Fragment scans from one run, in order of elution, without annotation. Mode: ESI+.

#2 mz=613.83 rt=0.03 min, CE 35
strong (>30%): 321.226

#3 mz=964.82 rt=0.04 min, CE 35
strong (>30%): 611.155 821.286
medium (5-30%): 609.617

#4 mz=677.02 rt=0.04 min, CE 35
strong (>30%): 572.751

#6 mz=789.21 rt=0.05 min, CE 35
strong (>30%): 279.136

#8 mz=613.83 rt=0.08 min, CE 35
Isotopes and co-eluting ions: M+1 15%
strong (>30%): 440.812

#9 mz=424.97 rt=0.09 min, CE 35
strong (>30%): 413.743 144.642 152.540 261.497 289.575

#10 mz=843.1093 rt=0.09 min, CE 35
strong (>30%): 401.867

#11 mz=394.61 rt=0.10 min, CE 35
strong (>30%): 182.507 358.535

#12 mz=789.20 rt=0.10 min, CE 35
strong (>30%): 461.103 352.514

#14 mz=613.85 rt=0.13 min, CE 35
strong (>30%): 462.880 453.920 387.916 328.430

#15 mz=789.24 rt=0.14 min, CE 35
strong (>30%): 755.400

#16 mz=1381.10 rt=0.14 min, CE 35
strong (>30%): 1352.659 768.225 850.473

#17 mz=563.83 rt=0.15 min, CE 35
strong (>30%): 185.559 330.718

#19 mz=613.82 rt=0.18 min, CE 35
strong (>30%): 202.040

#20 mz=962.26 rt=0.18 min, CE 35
strong (>30%): 739.457 305.699 874.109

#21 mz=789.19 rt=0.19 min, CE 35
strong (>30%): 470.340 352.825 213.883 767.352

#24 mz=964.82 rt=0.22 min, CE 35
strong (>30%): 363.162 659.864

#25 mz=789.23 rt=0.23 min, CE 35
strong (>30%): 613.737

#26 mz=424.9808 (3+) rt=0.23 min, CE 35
strong (>30%): 279.364 1038.537
medium (5-30%): 495.563

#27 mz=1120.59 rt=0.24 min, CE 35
strong (>30%): 600.445

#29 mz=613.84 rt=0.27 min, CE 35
strong (>30%): 516.886

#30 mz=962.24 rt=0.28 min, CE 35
strong (>30%): 402.384 502.466 799.789 671.198

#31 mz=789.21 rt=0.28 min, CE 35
strong (>30%): 308.815

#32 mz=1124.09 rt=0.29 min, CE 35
strong (>30%): 542.195 1063.753 873.009
medium (5-30%): 590.428 755.350

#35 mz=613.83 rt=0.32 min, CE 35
strong (>30%): 357.327 206.077 195.082

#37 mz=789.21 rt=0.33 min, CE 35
strong (>30%): 500.162 601.210

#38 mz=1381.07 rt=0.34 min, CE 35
strong (>30%): 385.190 929.800

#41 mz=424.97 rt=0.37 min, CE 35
strong (>30%): 198.794
medium (5-30%): 192.623

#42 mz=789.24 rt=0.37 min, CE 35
strong (>30%): 479.344 419.814

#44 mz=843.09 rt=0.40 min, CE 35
strong (>30%): 520.063 575.785
medium (5-30%): 270.831

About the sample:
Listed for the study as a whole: food metagenome, blank sample
MS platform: LTQ-FT (Thermo Fisher Scientific)
Sample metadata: organism: food metagenome; food: Bread
Title: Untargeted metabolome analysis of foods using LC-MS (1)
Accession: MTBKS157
